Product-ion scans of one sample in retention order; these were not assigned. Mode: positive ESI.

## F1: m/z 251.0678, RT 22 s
86.9760 [4] 95.9728 [4] 101.0298 [4] 105.0315 [6] 106.0500 [4] 111.0029 [7] 126.0575 [7] 127.0400 [6] 131.0040 [4] 136.0630 [33] 137.0680 [4] 138.9837 [4] 147.0642 [6] 161.0133 [7] 170.0480 [5] 173.0821 [5] 188.0528 [6] 195.0681 [7] 196.0683 [4] 205.0443 [4] 206.0032 [4] 207.0159 [5] 212.9666 [5] 220.0404 [6] 220.9739 [5] 222.0518 [4] 225.0116 [4] 251.0705 [100]

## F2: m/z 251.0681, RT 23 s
85.0240 [4] 98.0256 [5] 98.9731 [5] 103.0278 [3] 105.0331 [10] 123.9641 [4] 127.0349 [3] 128.0182 [4] 136.0625 [20] 138.0507 [3] 144.0672 [4] 149.0581 [3] 149.9974 [3] 160.1191 [4] 173.0972 [4] 186.0316 [3] 203.0727 [3] 204.0886 [4] 206.0233 [5] 217.0522 [3] 217.1657 [5] 219.0231 [4] 221.0339 [4] 229.0879 [6] 235.9528 [3] 236.0123 [5] 236.8570 [5] 251.0676 [100]

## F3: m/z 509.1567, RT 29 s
105.0316 [6] 127.0404 [5] 136.0620 [34] 177.0565 [5] 203.0544 [3] 213.0482 [3] 219.0418 [5] 229.0853 [7] 243.0506 [5] 245.1090 [4] 251.0677 [59] 252.0722 [15] 259.0409 [6] 265.0825 [6] 265.1508 [6] 266.0862 [4] 268.1039 [33] 269.0861 [14] 275.0371 [5] 275.1063 [4] 281.0792 [100] 282.0831 [25] 283.0981 [3] 289.0878 [25] 290.0932 [4] 299.0880 [34] 300.0954 [10] 345.2372 [6]

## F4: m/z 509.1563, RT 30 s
120.0796 [3] 136.0621 [28] 137.0632 [4] 221.0657 [3] 229.0854 [7] 242.1032 [4] 249.1027 [3] 251.0670 [51] 252.0682 [4] 259.1012 [3] 261.1036 [3] 265.0845 [10] 265.1571 [3] 266.0854 [3] 268.1037 [22] 269.0816 [7] 281.0786 [100] 282.0790 [11] 283.0744 [5] 287.0764 [7] 289.0858 [25] 299.0903 [23] 300.0956 [4]

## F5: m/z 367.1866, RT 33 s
105.0332 [1] 139.0913 [1] 142.9395 [2] 159.0681 [2] 160.0763 [38] 161.0735 [2] 168.0544 [2] 187.0535 [2] 193.0256 [1] 203.0535 [4] 205.1324 [3] 226.0507 [2] 227.0239 [1] 229.0851 [3] 242.0177 [2] 248.1350 [1] 256.0346 [1] 258.0555 [2] 262.9618 [2] 271.0866 [1] 274.9868 [1] 283.0323 [1] 321.0699 [1] 322.1278 [10] 323.1321 [6] 347.0313 [2] 365.1073 [10] 367.1885 [100]

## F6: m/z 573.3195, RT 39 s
81.0316 [37] 85.0293 [6] 105.0333 [7] 107.0846 [5] 125.0572 [14] 183.0983 [6] 203.1853 [4] 229.0855 [21] 243.1727 [32] 244.1792 [9] 245.1113 [4] 251.0706 [8] 258.9943 [4] 259.0448 [82] 259.0954 [16] 260.0452 [13] 261.0582 [45] 271.0942 [8] 289.0945 [5] 327.1597 [22] 328.1617 [15] 337.0540 [76] 338.0567 [15] 345.1351 [5] 345.2416 [100] 346.2474 [20] 349.1454 [40] 353.0255 [4]

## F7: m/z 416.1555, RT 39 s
86.0949 [5] 105.0335 [9] 116.0692 [23] 117.0761 [4] 139.0396 [100] 140.0238 [5] 140.0430 [6] 148.0742 [6] 151.0395 [7] 160.0753 [32] 185.0487 [4] 189.1265 [6] 191.1153 [18] 229.0871 [9] 243.1035 [5] 247.1582 [4] 254.1059 [9] 255.1057 [7] 256.0236 [4] 259.0977 [5] 269.0725 [4] 283.0364 [4] 285.0744 [4] 295.0422 [4] 301.0990 [8] 369.0092 [4] 373.0435 [4] 416.1547 [24]

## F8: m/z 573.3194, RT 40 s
81.0309 [22] 105.0348 [14] 125.0560 [19] 175.0396 [5] 183.1000 [9] 219.0178 [4] 221.0120 [5] 225.0898 [5] 229.0854 [15] 231.1054 [4] 239.0708 [4] 243.0532 [8] 243.1696 [31] 250.0913 [8] 251.0676 [5] 259.0432 [100] 259.0934 [11] 260.0519 [11] 260.1178 [4] 261.0603 [32] 327.1614 [18] 328.1663 [5] 336.9912 [5] 337.0537 [95] 338.0557 [18] 345.2422 [67] 346.2427 [11] 349.1414 [40]

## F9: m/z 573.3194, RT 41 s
81.0307 [22] 105.0382 [9] 125.0565 [22] 126.0598 [6] 133.0160 [5] 203.1775 [5] 229.0826 [9] 243.0493 [8] 243.1723 [27] 244.1790 [8] 259.0430 [88] 259.0945 [13] 260.0446 [11] 260.0800 [5] 261.0611 [43] 262.0610 [10] 271.0973 [6] 327.1607 [30] 328.1592 [9] 337.0537 [88] 338.0524 [9] 338.0901 [7] 339.1091 [5] 345.1595 [5] 345.2411 [100] 346.2452 [21] 349.1395 [56] 350.1417 [5]

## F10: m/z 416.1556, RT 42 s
105.0327 [4] 116.0715 [19] 139.0380 [100] 140.0433 [15] 148.0732 [12] 160.0751 [21] 191.1193 [7] 208.0974 [3] 245.1157 [4] 254.1025 [16] 301.0953 [3] 416.1560 [28]

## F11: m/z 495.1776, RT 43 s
105.0318 [4] 120.0797 [5] 136.0602 [5] 166.0886 [5] 213.0398 [3] 229.0872 [9] 231.0970 [5] 243.0474 [3] 251.0697 [33] 252.0699 [6] 258.0809 [3] 259.0438 [60] 260.0464 [13] 261.0583 [18] 265.0847 [100] 266.0854 [17] 267.0437 [11] 267.1004 [28] 268.1087 [6] 269.0789 [5] 285.1112 [8] 289.0905 [5] 327.1611 [4] 337.0523 [5]

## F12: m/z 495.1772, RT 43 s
113.0226 [4] 149.0604 [4] 166.0812 [6] 185.0454 [4] 229.0857 [7] 249.0633 [5] 251.0679 [27] 252.0725 [11] 259.0433 [72] 259.0864 [5] 260.0427 [6] 261.0560 [16] 265.0850 [100] 265.1587 [5] 266.0825 [16] 267.0415 [17] 267.0992 [58] 268.1029 [7] 269.0833 [13] 286.1205 [5] 289.0923 [5] 327.1578 [5] 337.0522 [6] 365.0548 [5]

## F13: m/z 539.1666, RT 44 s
105.0352 [7] 120.0799 [13] 127.0399 [7] 133.0631 [6] 159.0407 [8] 166.0815 [7] 175.0416 [10] 176.0444 [9] 224.0511 [14] 229.0867 [64] 251.0584 [6] 259.0448 [10] 259.1003 [7] 261.0574 [9] 261.1054 [6] 279.0508 [6] 281.0757 [100] 282.0825 [43] 299.0923 [26] 300.1058 [7] 305.0622 [7] 311.1224 [11] 313.0348 [8] 315.0635 [10] 334.0515 [6] 337.0567 [9] 343.0577 [9] 473.7181 [7]

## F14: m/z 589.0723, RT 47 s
81.0294 [25] 105.0332 [79] 183.0981 [26] 201.0049 [25] 217.0056 [27] 229.0884 [86] 243.1768 [32] 259.0443 [56] 259.0925 [34] 261.0555 [35] 265.0821 [25] 265.1532 [30] 271.0929 [39] 275.0194 [28] 289.0886 [43] 325.0963 [44] 327.1560 [54] 328.1588 [29] 334.0438 [27] 345.2422 [100] 349.1433 [35] 353.0367 [39] 353.0818 [23] 355.0467 [28] 361.2373 [31] 442.1310 [24] 467.0379 [33] 571.0715 [26]

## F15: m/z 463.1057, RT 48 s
105.0340 [25] 109.0650 [12] 151.0716 [20] 163.0368 [19] 166.0848 [11] 177.0557 [25] 181.0886 [16] 188.0748 [28] 203.0515 [24] 205.0981 [19] 205.1345 [15] 216.9983 [12] 226.0440 [12] 229.0886 [26] 231.0396 [16] 243.0453 [20] 243.1108 [12] 247.0153 [11] 256.0377 [11] 259.0419 [19] 267.0195 [12] 305.1306 [12] 308.7138 [12] 343.0589 [14] 361.0411 [13] 369.0039 [11] 389.0640 [21] 463.1082 [100]

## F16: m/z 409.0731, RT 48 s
84.0818 [20] 97.0277 [18] 99.0435 [16] 118.0310 [16] 120.0783 [27] 131.0513 [17] 138.0981 [20] 145.0338 [19] 152.9481 [16] 160.0728 [17] 166.0878 [100] 177.0679 [19] 181.0510 [18] 185.0409 [18] 189.0087 [16] 203.0413 [19] 207.0128 [16] 212.9887 [19] 215.0213 [16] 221.0611 [16] 229.0842 [64] 238.9977 [16] 275.0844 [17] 286.0087 [19] 295.0368 [21] 329.0725 [22] 365.9894 [17] 409.0727 [92]

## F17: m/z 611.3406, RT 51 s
105.0351 [13] 105.0918 [4] 123.0467 [4] 147.0479 [4] 151.0399 [6] 177.0491 [4] 215.0497 [5] 229.0918 [6] 230.0915 [4] 243.0447 [9] 245.0546 [4] 246.1148 [3] 259.1100 [8] 287.0724 [68] 288.0763 [12] 289.0889 [100] 290.0930 [17] 291.0896 [5] 297.0436 [5] 325.0324 [5] 334.0497 [7] 349.1426 [11] 350.1433 [9] 365.1250 [3] 383.0520 [5] 397.0569 [3] 491.0772 [3] 573.0739 [3]

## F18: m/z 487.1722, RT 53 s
189.0532 [8] 201.0547 [4] 205.0483 [4] 214.0615 [3] 229.0481 [12] 229.0862 [25] 230.0890 [3] 243.1023 [15] 245.1175 [7] 259.0462 [10] 259.0965 [100] 260.0991 [10] 261.0556 [4]

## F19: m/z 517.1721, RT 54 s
105.0340 [4] 136.0625 [4] 146.0605 [4] 187.0385 [3] 188.0705 [9] 189.0535 [5] 195.0622 [3] 201.0555 [4] 203.1459 [3] 205.0504 [7] 205.0970 [8] 229.0491 [9] 229.0875 [9] 243.0504 [17] 243.1035 [10] 244.1061 [3] 245.1188 [8] 259.0449 [6] 259.0951 [50] 260.1013 [15] 261.0569 [5] 287.0732 [45] 288.0774 [9] 289.0903 [100] 290.0923 [8] 291.1013 [4] 337.0563 [13]

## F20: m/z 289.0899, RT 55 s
127.0371 [7] 128.0657 [4] 153.0171 [4] 181.8676 [2] 199.0595 [4] 201.0565 [7] 202.0863 [3] 204.0731 [2] 211.0621 [3] 213.0512 [6] 214.0592 [5] 215.1141 [3] 229.0872 [45] 230.0885 [9] 243.0504 [20] 244.0590 [4] 248.9994 [3] 251.0711 [34] 257.0701 [3] 259.0931 [5] 266.0717 [10] 269.0772 [5] 271.0811 [5] 272.1273 [5] 275.0757 [13] 285.0157 [4] 287.0737 [10] 289.0904 [100]

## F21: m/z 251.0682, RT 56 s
99.9795 [1] 105.0351 [4] 110.0581 [2] 117.0246 [2] 123.1202 [2] 127.0050 [2] 129.0208 [4] 130.1062 [2] 134.0689 [2] 135.1158 [2] 136.0624 [31] 137.0297 [2] 137.0668 [5] 141.0034 [2] 144.0641 [2] 151.0275 [2] 158.0188 [2] 163.0370 [4] 165.0583 [1] 190.0751 [2] 193.9866 [2] 208.9922 [2] 219.0191 [2] 229.0890 [3] 232.0810 [2] 249.0255 [2] 249.1065 [2] 251.0690 [100]

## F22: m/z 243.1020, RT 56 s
115.0560 [4] 117.0688 [3] 128.0616 [2] 129.0687 [3] 131.0486 [25] 143.0494 [4] 145.0647 [3] 155.0827 [2] 159.0442 [9] 173.0597 [12] 174.0629 [3] 175.0399 [11] 176.0445 [3] 177.0565 [3] 185.0606 [5] 187.0392 [15] 189.0550 [70] 190.0554 [4] 197.0600 [4] 199.0394 [3] 199.0698 [3] 201.0560 [21] 203.0732 [2] 213.0542 [7] 214.0574 [3] 215.0690 [2] 229.0847 [9] 243.1033 [100]

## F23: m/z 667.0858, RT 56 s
124.9932 [21] 166.0760 [17] 170.9940 [16] 177.0531 [24] 185.0354 [17] 197.0192 [31] 211.0253 [18] 233.0271 [40] 243.1765 [50] 244.1727 [22] 267.0023 [32] 297.0440 [16] 327.1553 [19] 337.0587 [100] 338.0517 [36] 345.2428 [92] 351.0597 [30] 352.0695 [19] 353.0306 [58] 353.0891 [52] 355.0630 [28] 355.0995 [46] 371.0325 [20] 398.0637 [17] 403.1076 [17] 409.0777 [25] 527.0336 [20] 631.0752 [19]

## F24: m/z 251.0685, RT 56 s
136.0624 [45] 137.0636 [2] 163.0471 [3] 176.0282 [2] 195.0604 [2] 201.0797 [2] 204.0607 [2] 206.1230 [1] 251.0696 [100]

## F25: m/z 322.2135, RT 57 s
98.0283 [7] 127.0387 [11] 129.1402 [14] 145.0266 [17] 151.0370 [8] 157.0673 [9] 177.0547 [88] 187.9150 [9] 197.0592 [19] 200.0795 [8] 229.0538 [17] 231.1100 [11] 234.1137 [27] 239.0420 [11] 248.0292 [8] 251.1364 [13] 259.0994 [8] 260.0968 [10] 272.0675 [11] 273.0449 [23] 281.0807 [100] 282.0836 [13] 290.0862 [10] 299.0862 [55] 302.1030 [9] 305.1819 [12] 319.0230 [10] 322.2167 [63]

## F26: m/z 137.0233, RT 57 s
81.0348 [9] 118.9429 [5] 120.0391 [7] 137.0259 [100]

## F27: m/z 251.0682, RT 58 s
86.0953 [2] 105.0334 [8] 118.9416 [1] 129.0155 [1] 129.9826 [2] 136.0623 [45] 148.9982 [1] 156.9830 [2] 177.0555 [6] 186.0798 [2] 193.0431 [1] 195.0028 [2] 195.0677 [3] 233.0837 [2] 234.1127 [2] 239.0490 [2] 251.0688 [100]

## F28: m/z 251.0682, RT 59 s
105.0319 [7] 111.0087 [2] 119.0337 [2] 136.0619 [56] 137.0631 [5] 201.0917 [2] 213.0482 [2] 229.0856 [3] 229.1616 [2] 251.0688 [100]

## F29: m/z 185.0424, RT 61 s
97.9670 [9] 114.9570 [7] 124.0351 [6] 124.9927 [9] 127.0418 [10] 130.0031 [8] 138.0567 [7] 139.0525 [13] 139.9726 [5] 142.0462 [10] 142.9996 [7] 155.0850 [7] 157.0551 [12] 157.0900 [3] 158.1205 [11] 162.0592 [13] 165.0688 [9] 166.0828 [8] 168.0819 [8] 170.0432 [25] 181.0006 [10] 181.9457 [10] 182.0592 [11] 185.0436 [100]

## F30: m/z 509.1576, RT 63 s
147.0413 [4] 177.0514 [6] 185.0436 [9] 242.1000 [9] 245.1185 [5] 251.0698 [54] 252.0711 [7] 265.0837 [6] 265.1569 [9] 269.0796 [9] 270.0870 [3] 281.0798 [100] 282.0834 [18] 287.0746 [4] 289.0906 [11] 299.0862 [20] 300.0932 [8] 345.2451 [6]

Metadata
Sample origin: Citrus sinensis
MS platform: maXis 4G
Preparation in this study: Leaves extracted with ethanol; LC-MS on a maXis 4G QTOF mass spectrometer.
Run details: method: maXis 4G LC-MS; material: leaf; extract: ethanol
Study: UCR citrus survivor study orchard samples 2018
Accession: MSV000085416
